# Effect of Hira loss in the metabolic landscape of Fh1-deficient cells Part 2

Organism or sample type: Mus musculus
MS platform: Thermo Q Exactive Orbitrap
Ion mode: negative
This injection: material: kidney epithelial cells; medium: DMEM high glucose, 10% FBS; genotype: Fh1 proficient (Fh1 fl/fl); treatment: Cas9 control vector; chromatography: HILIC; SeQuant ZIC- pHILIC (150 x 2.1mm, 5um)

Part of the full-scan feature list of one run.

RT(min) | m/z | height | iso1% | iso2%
17.67 | 372.894 | 9.8e4 | - | -
17.67 | 306.922 | 8.0e4 | - | -
17.69 | 115.040 | 4.5e5 | - | -
17.69 | 376.865 | 2.0e5 | - | -
17.69 | 670.756 | 1.3e5 | - | -
17.69 | 564.792 | 1.2e5 | - | -
17.69 | 449.844 | 1.1e5 | - | -
17.69 | 124.040 | 1.1e5 | - | -
17.69 | 323.883 | 8.1e4 | - | -
17.71 | 106.041 | 1.8e5 | - | -
17.71 | 101.981 | 9.2e4 | - | -
17.71 | 641.777 | 8.0e4 | - | -
17.77 | 102.064 | 5.0e5 | - | -
17.77 | 100.990 | 2.9e5 | - | -
17.77 | 134.061 | 2.8e5 | - | -
17.77 | 222.915 | 1.2e5 | - | -
17.77 | 100.979 | 7.8e4 | - | -
17.82 | 294.919 | 3.8e5 | - | -
17.84 | 246.898 | 3.9e5 | - | -
17.86 | 150.962 | 8.7e5 | - | -
17.86 | 162.966 | 7.0e5 | - | -
17.86 | 84.991 | 6.7e5 | - | -
17.86 | 84.009 | 6.4e5 | - | -
17.86 | 180.926 | 5.6e5 | - | -
17.86 | 772.247 | 5.5e5 | - | -
17.86 | 191.950 | 4.9e5 | - | -
17.86 | 825.228 | 4.9e5 | - | -
17.86 | 286.891 | 4.2e5 | - | -
17.86 | 873.379 | 3.9e5 | - | -
17.86 | 274.926 | 3.4e5 | - | -
17.86 | 381.881 | 3.1e5 | - | -
17.86 | 436.845 | 3.0e5 | - | -
17.86 | 208.954 | 2.6e5 | - | -
17.86 | 151.958 | 1.1e5 | - | -
17.88 | 696.780 | 9.3e5 | - | -
17.88 | 489.854 | 8.3e5 | - | -
17.88 | 408.884 | 7.5e5 | - | -
17.88 | 813.735 | 5.3e5 | - | -
17.88 | 555.826 | 5.1e5 | - | -
17.88 | 180.961 | 4.6e5 | - | -
17.88 | 257.922 | 4.5e5 | - | -
17.88 | 100.982 | 4.4e5 | - | -
17.88 | 574.820 | 4.1e5 | - | -
17.88 | 363.887 | 4.1e5 | - | -
17.88 | 860.048 | 3.8e5 | - | -
17.88 | 230.948 | 3.7e5 | - | -
17.88 | 244.963 | 3.2e5 | - | -
17.88 | 480.853 | 1.3e5 | - | -
17.88 | 759.761 | 1.3e5 | - | -
17.88 | 227.948 | 1.0e5 | - | -
17.90 | 295.405 | 9.1e5 | - | -
17.90 | 707.770 | 8.7e5 | - | -
17.90 | 621.816 | 8.0e5 | - | -
17.90 | 719.263 | 7.8e5 | 92 | -
17.90 | 99.006 | 6.6e5 | - | -
17.90 | 522.864 | 6.6e5 | - | -
17.90 | 537.833 | 6.5e5 | - | -
17.90 | 588.836 | 6.5e5 | - | -
17.90 | 462.869 | 6.2e5 | - | -
17.90 | 633.295 | 5.5e5 | 65 | -
17.90 | 495.841 | 4.9e5 | - | -
17.90 | 663.807 | 4.8e5 | - | -
17.90 | 727.780 | 4.6e5 | - | -
17.90 | 124.972 | 4.6e5 | - | -
17.90 | 855.727 | 4.4e5 | - | -
17.90 | 866.718 | 4.4e5 | - | -
17.90 | 739.260 | 4.3e5 | 87 | -
17.90 | 716.790 | 4.3e5 | - | -
17.90 | 199.955 | 4.0e5 | - | -
17.90 | 580.314 | 4.0e5 | - | -
17.90 | 142.996 | 3.9e5 | - | -
17.90 | 352.862 | 3.8e5 | - | -
17.90 | 383.890 | 3.5e5 | - | -
17.90 | 354.926 | 3.3e5 | - | -
17.90 | 454.352 | 3.0e5 | - | -
17.90 | 100.220 | 3.0e5 | - | -
17.90 | 789.739 | 1.5e5 | - | -
17.90 | 213.971 | 1.4e5 | - | -
17.90 | 182.923 | 1.4e5 | - | -
17.90 | 91.996 | 1.0e5 | - | -
17.90 | 142.982 | 9.5e4 | - | -
17.92 | 388.888 | 8.1e5 | - | -
17.92 | 568.834 | 8.1e5 | - | -
17.92 | 760.753 | 8.0e5 | - | -
17.92 | 431.869 | 6.9e5 | - | -
17.92 | 749.762 | 6.1e5 | - | -
17.92 | 683.440 | 5.0e5 | - | -
17.92 | 674.798 | 4.9e5 | - | -
17.92 | 82.974 | 4.8e5 | - | -
17.92 | 526.845 | 4.5e5 | - | -
17.92 | 845.227 | 4.4e5 | - | -
17.92 | 822.754 | 4.2e5 | - | -
17.92 | 165.973 | 3.7e5 | - | -
17.92 | 754.083 | 3.4e5 | - | -
17.92 | 185.976 | 3.0e5 | - | -
17.92 | 85.986 | 2.9e5 | - | -
17.92 | 628.829 | 1.6e5 | - | -
17.92 | 83.726 | 1.5e5 | - | -
17.92 | 73.728 | 1.5e5 | - | -
17.92 | 420.864 | 1.4e5 | - | -
17.92 | 91.639 | 1.2e5 | - | -
17.92 | 248.895 | 1.2e5 | - | -
17.92 | 91.641 | 1.1e5 | - | -
17.92 | 220.919 | 8.1e4 | - | -
17.94 | 897.707 | 7.3e5 | - | -
17.94 | 686.278 | 5.9e5 | 49 | -
17.94 | 864.718 | 5.6e5 | - | -
17.94 | 211.953 | 5.3e5 | - | -
17.94 | 138.999 | 4.2e5 | - | -
17.94 | 780.761 | 4.2e5 | - | -
17.94 | 878.211 | 3.7e5 | - | -
17.94 | 293.920 | 3.6e5 | - | -
17.94 | 334.923 | 3.5e5 | - | -
17.94 | 128.981 | 3.4e5 | - | -
17.94 | 811.762 | 3.2e5 | - | -
17.94 | 228.913 | 2.7e5 | - | -
17.94 | 253.927 | 2.7e5 | - | -
17.94 | 188.926 | 2.4e5 | - | -
17.94 | 392.855 | 2.4e5 | - | -
17.94 | 183.984 | 2.4e5 | - | -
17.94 | 228.972 | 1.8e5 | - | -
17.94 | 82.973 | 1.6e5 | - | -
17.94 | 602.308 | 1.5e5 | - | -
17.94 | 147.963 | 1.4e5 | - | -
17.94 | 109.986 | 1.3e5 | - | -
17.94 | 71.983 | 9.5e4 | - | -
17.96 | 666.281 | 9.2e5 | - | -
17.96 | 250.940 | 9.1e5 | - | -
17.96 | 123.971 | 6.2e5 | - | -
17.96 | 100.002 | 6.0e5 | - | -
17.96 | 355.902 | 5.0e5 | - | -
17.96 | 789.403 | 4.0e5 | - | -
17.96 | 769.772 | 3.5e5 | - | -
17.96 | 162.971 | 3.0e5 | - | -
17.96 | 610.825 | 2.8e5 | - | -
17.96 | 694.804 | 2.4e5 | - | -
17.96 | 100.980 | 2.0e5 | - | -
17.96 | 122.962 | 1.6e5 | - | -
17.96 | 286.925 | 1.4e5 | - | -
17.96 | 100.991 | 1.2e5 | - | -
17.96 | 163.994 | 8.8e4 | - | -
17.98 | 168.973 | 5.7e5 | - | -
17.98 | 303.909 | 3.7e5 | - | -
17.98 | 732.096 | 3.6e5 | - | -
17.98 | 792.243 | 3.2e5 | - | -
17.98 | 315.402 | 2.8e5 | - | -
17.98 | 187.955 | 2.8e5 | - | -
17.98 | 359.892 | 2.0e5 | - | -
17.98 | 163.018 | 1.3e5 | - | -
17.98 | 108.007 | 9.3e4 | - | -
18.00 | 458.828 | 2.4e5 | - | -
18.00 | 399.885 | 2.1e5 | - | -
18.00 | 231.943 | 2.0e5 | - | -
18.02 | 330.881 | 2.6e5 | - | -
18.02 | 162.984 | 2.6e5 | - | -
18.02 | 100.975 | 2.4e5 | - | -
18.02 | 118.952 | 1.8e5 | - | -
18.04 | 620.785 | 3.3e5 | - | -
18.04 | 640.781 | 2.2e5 | - | -
18.04 | 376.371 | 1.5e5 | - | -
18.07 | 840.701 | 9.0e5 | - | -
18.07 | 734.736 | 6.7e5 | - | -
18.07 | 567.802 | 3.8e5 | - | -
18.07 | 141.092 | 1.7e5 | - | -
18.07 | 228.965 | 1.4e5 | - | -
18.09 | 372.879 | 6.8e5 | - | -
18.09 | 394.861 | 6.4e5 | - | -
18.09 | 363.860 | 5.7e5 | - | -
18.09 | 328.889 | 4.0e5 | - | -
18.09 | 359.871 | 3.6e5 | - | -
18.09 | 302.891 | 3.4e5 | - | -
18.09 | 326.909 | 3.0e5 | - | -
18.09 | 606.790 | 2.8e5 | - | -
18.09 | 392.882 | 2.5e5 | - | -
18.09 | 458.833 | 2.3e5 | - | -
18.09 | 432.874 | 1.2e5 | - | -
18.11 | 516.799 | 8.4e5 | - | -
18.11 | 644.745 | 6.5e5 | - | -
18.11 | 578.773 | 5.6e5 | - | -
18.11 | 284.899 | 4.5e5 | - | -
18.11 | 293.899 | 4.2e5 | - | -
18.11 | 424.830 | 4.0e5 | - | -
18.11 | 286.917 | 3.7e5 | - | -
18.11 | 272.901 | 3.2e5 | - | -
18.11 | 82.974 | 2.1e5 | - | -
18.11 | 253.906 | 1.9e5 | - | -
18.11 | 312.894 | 1.9e5 | - | -
18.11 | 342.883 | 1.6e5 | - | -
18.11 | 378.865 | 1.6e5 | - | -
18.11 | 200.958 | 9.4e4 | - | -
18.13 | 554.755 | 9.1e5 | - | -
18.13 | 488.783 | 7.7e5 | - | -
18.13 | 410.834 | 6.8e5 | - | -
18.13 | 222.924 | 6.1e5 | - | -
18.13 | 266.914 | 5.9e5 | - | -
18.13 | 434.814 | 5.5e5 | - | -
18.13 | 594.747 | 4.3e5 | - | -
18.13 | 187.934 | 3.6e5 | - | -
18.13 | 660.719 | 3.1e5 | - | -
18.13 | 220.945 | 2.8e5 | - | -
18.13 | 344.862 | 2.7e5 | - | -
18.13 | 375.845 | 2.6e5 | - | -
18.13 | 472.834 | 2.4e5 | - | -
18.13 | 206.929 | 2.3e5 | - | -
18.13 | 269.880 | 2.0e5 | - | -
18.13 | 309.873 | 2.0e5 | - | -
18.13 | 198.963 | 1.8e5 | - | -
18.13 | 290.894 | 1.6e5 | - | -
18.15 | 388.853 | 8.3e5 | - | -
18.15 | 532.773 | 7.7e5 | - | -
18.15 | 161.957 | 7.1e5 | - | -
18.15 | 570.728 | 5.9e5 | - | -
18.15 | 306.868 | 3.6e5 | - | -
18.15 | 180.952 | 3.4e5 | - | -
18.15 | 166.936 | 2.7e5 | - | -
18.15 | 676.693 | 2.6e5 | - | -
18.15 | 406.824 | 2.3e5 | - | -
18.15 | 550.745 | 2.1e5 | - | -
18.15 | 610.722 | 1.9e5 | - | -
18.15 | 440.803 | 1.8e5 | - | -
18.15 | 490.780 | 1.8e5 | - | -
18.15 | 572.727 | 1.8e5 | - | -
18.15 | 510.790 | 1.6e5 | - | -
18.15 | 506.754 | 1.6e5 | - | -
18.15 | 391.819 | 1.3e5 | - | -
18.15 | 174.918 | 1.2e5 | - | -
18.15 | 300.873 | 9.6e4 | - | -
18.17 | 548.747 | 7.5e5 | - | -
18.17 | 426.808 | 7.2e5 | - | -
18.17 | 466.762 | 5.0e5 | - | -
18.17 | 586.703 | 4.7e5 | - | -
18.17 | 504.757 | 4.4e5 | - | -
18.17 | 244.932 | 3.4e5 | - | -
18.17 | 488.809 | 3.1e5 | - | -
18.17 | 444.780 | 2.9e5 | - | -
18.17 | 202.940 | 2.9e5 | - | -
18.17 | 196.906 | 2.3e5 | - | -
18.17 | 428.806 | 2.1e5 | - | -
18.17 | 692.667 | 1.8e5 | - | -
18.17 | 325.847 | 1.7e5 | - | -
18.17 | 588.701 | 1.6e5 | - | -
18.17 | 288.875 | 1.5e5 | - | -
18.17 | 648.703 | 1.4e5 | - | -
18.17 | 686.659 | 1.3e5 | - | -
18.17 | 240.890 | 1.1e5 | - | -
18.17 | 358.857 | 9.9e4 | - | -
18.19 | 442.782 | 8.9e5 | - | -
18.19 | 138.020 | 7.9e5 | - | -
18.19 | 564.721 | 5.2e5 | - | -
18.19 | 238.898 | 4.8e5 | - | -
18.19 | 400.790 | 4.7e5 | - | -
18.19 | 504.783 | 3.7e5 | - | -
18.19 | 74.968 | 3.6e5 | - | -
18.19 | 602.677 | 3.2e5 | - | -
18.19 | 520.731 | 2.9e5 | - | -
18.19 | 360.836 | 2.7e5 | - | -
18.19 | 262.904 | 1.9e5 | - | -
18.19 | 526.765 | 1.9e5 | - | -
18.19 | 144.954 | 1.8e5 | - | -
18.19 | 522.729 | 1.6e5 | - | -
18.19 | 604.739 | 1.5e5 | - | -
18.19 | 366.870 | 1.5e5 | - | -
18.19 | 536.705 | 1.5e5 | - | -
18.19 | 626.720 | 1.5e5 | - | -
18.19 | 224.884 | 1.4e5 | - | -
18.19 | 456.778 | 1.3e5 | - | -
18.19 | 137.996 | 1.3e5 | - | -
18.19 | 604.675 | 1.3e5 | - | -
18.19 | 846.554 | 1.1e5 | - | -
18.19 | 98.948 | 8.1e4 | - | -
18.21 | 141.974 | 9.0e5 | - | -
18.21 | 414.766 | 7.1e5 | - | -
18.21 | 458.757 | 6.2e5 | - | -
18.21 | 119.002 | 6.0e5 | - | -
18.21 | 580.695 | 4.7e5 | - | -
18.21 | 520.756 | 4.4e5 | - | -
18.21 | 382.844 | 4.2e5 | - | -
18.21 | 482.736 | 4.2e5 | - | -
18.21 | 422.799 | 4.1e5 | - | -
18.21 | 542.739 | 2.9e5 | - | -
18.21 | 498.711 | 2.7e5 | - | -
18.21 | 285.854 | 2.4e5 | - | -
18.21 | 183.965 | 2.3e5 | - | -
18.21 | 460.754 | 2.2e5 | - | -
18.21 | 114.980 | 2.0e5 | - | -
18.21 | 566.719 | 2.0e5 | - | -
18.21 | 172.926 | 1.9e5 | - | -
18.21 | 558.712 | 1.9e5 | - | -
18.21 | 618.651 | 1.9e5 | - | -
18.21 | 596.669 | 1.6e5 | - | -
18.21 | 522.755 | 1.6e5 | - | -
18.21 | 106.041 | 1.6e5 | - | -
18.21 | 620.713 | 1.5e5 | - | -
18.21 | 430.740 | 1.5e5 | - | -
18.21 | 642.696 | 1.4e5 | - | -
18.21 | 158.970 | 1.4e5 | - | -
18.21 | 318.865 | 1.4e5 | - | -
18.21 | 582.693 | 1.4e5 | - | -
18.21 | 702.632 | 1.3e5 | - | -
18.21 | 222.903 | 1.3e5 | - | -
18.21 | 664.677 | 1.2e5 | - | -
18.21 | 376.811 | 1.2e5 | - | -
18.21 | 256.864 | 1.2e5 | - | -
18.21 | 658.670 | 1.1e5 | - | -
18.21 | 538.729 | 1.1e5 | - | -
18.21 | 724.615 | 1.1e5 | - | -
18.21 | 642.669 | 1.0e5 | - | -
18.21 | 620.648 | 8.6e4 | - | -
18.21 | 179.930 | 8.5e4 | - | -
18.21 | 538.702 | 8.4e4 | - | -
18.21 | 482.801 | 8.3e4 | - | -
18.21 | 240.896 | 7.6e4 | - | -
18.23 | 436.774 | 7.4e5 | - | -
18.23 | 177.931 | 5.7e5 | - | -
18.23 | 254.872 | 5.6e5 | - | -
18.23 | 496.712 | 5.5e5 | - | -
18.23 | 156.913 | 5.0e5 | - | -
18.23 | 398.818 | 4.0e5 | - | -
18.23 | 438.772 | 3.1e5 | - | -
18.23 | 300.860 | 2.8e5 | - | -
18.23 | 196.926 | 2.6e5 | - | -
18.23 | 100.965 | 2.5e5 | - | -
18.23 | 416.765 | 2.1e5 | - | -
18.23 | 240.858 | 2.0e5 | - | -
18.23 | 123.981 | 1.8e5 | - | -
18.23 | 242.895 | 1.7e5 | - | -
18.23 | 474.730 | 1.7e5 | - | -
18.23 | 284.886 | 1.5e5 | - | -
18.23 | 680.651 | 1.4e5 | - | -
18.23 | 560.711 | 1.3e5 | - | -
18.23 | 304.849 | 1.2e5 | - | -
18.23 | 134.926 | 1.2e5 | - | -
18.23 | 400.816 | 1.1e5 | - | -
18.23 | 360.862 | 1.1e5 | - | -
18.23 | 476.728 | 1.0e5 | - | -
18.23 | 301.828 | 1.0e5 | - | -
18.23 | 203.908 | 9.7e4 | - | -
18.23 | 362.796 | 9.6e4 | - | -
18.23 | 101.960 | 9.2e4 | - | -
18.23 | 704.632 | 8.6e4 | - | -
18.23 | 266.011 | 8.1e4 | - | -
18.23 | 742.651 | 8.0e4 | - | -
18.25 | 374.774 | 6.5e5 | - | -
18.25 | 294.826 | 4.6e5 | - | -
18.25 | 376.772 | 2.9e5 | - | -
18.25 | 536.730 | 2.4e5 | - | -
18.25 | 210.882 | 2.2e5 | - | -
18.25 | 116.963 | 2.1e5 | - | -
18.25 | 116.955 | 1.9e5 | - | -
18.25 | 218.914 | 1.6e5 | - | -
18.25 | 256.870 | 1.2e5 | - | -
18.25 | 341.821 | 1.2e5 | - | -
18.25 | 116.956 | 1.2e5 | - | -
18.25 | 142.051 | 1.1e5 | - | -
18.25 | 160.957 | 1.0e5 | - | -
18.25 | 83.025 | 9.5e4 | - | -
18.25 | 116.972 | 9.4e4 | - | -
18.25 | 116.947 | 7.9e4 | - | -
18.25 | 740.590 | 7.3e4 | - | -
18.28 | 101.024 | 3.5e5 | - | -
18.28 | 141.980 | 1.2e5 | - | -
18.28 | 190.892 | 1.0e5 | - | -
18.28 | 156.939 | 8.8e4 | - | -
18.34 | 73.030 | 5.6e5 | - | -
18.36 | 94.981 | 9.3e5 | - | -
18.36 | 117.019 | 4.5e5 | - | -
18.40 | 692.667 | 1.1e5 | - | -
18.44 | 400.868 | 2.6e5 | - | -
18.44 | 516.800 | 1.0e5 | - | -
18.44 | 798.631 | 8.6e4 | - | -
18.44 | 782.658 | 7.9e4 | - | -
18.47 | 676.693 | 8.0e4 | - | -
18.49 | 554.755 | 1.7e5 | - | -
18.49 | 532.773 | 1.4e5 | - | -
18.49 | 488.783 | 1.4e5 | - | -
18.49 | 450.789 | 9.0e4 | - | -
18.49 | 440.803 | 7.9e4 | - | -
18.51 | 89.025 | 7.9e5 | - | -
18.51 | 432.816 | 5.2e5 | - | -
18.51 | 94.993 | 4.7e5 | - | -
18.53 | 538.781 | 1.7e5 | - | -
18.55 | 424.829 | 9.5e4 | - | -
18.57 | 310.878 | 7.6e5 | 4 | 7
18.57 | 416.842 | 4.2e5 | - | -
18.57 | 472.809 | 1.7e5 | - | -
18.57 | 522.807 | 1.0e5 | - | -
18.57 | 660.720 | 8.2e4 | - | -
18.59 | 94.993 | 5.6e5 | - | -
18.59 | 350.870 | 4.4e5 | - | -
18.62 | 456.835 | 1.4e5 | - | -
18.64 | 102.064 | 3.9e5 | - | -
18.66 | 400.868 | 2.0e5 | - | -
18.68 | 94.993 | 5.9e5 | - | -
18.68 | 452.820 | 8.0e4 | - | -
18.70 | 138.020 | 6.9e5 | - | -
18.70 | 85.030 | 4.4e5 | - | -
18.72 | 73.030 | 5.4e5 | - | -
18.72 | 87.009 | 3.8e5 | - | -
18.72 | 280.882 | 1.2e5 | - | -
18.74 | 294.904 | 3.1e5 | - | -
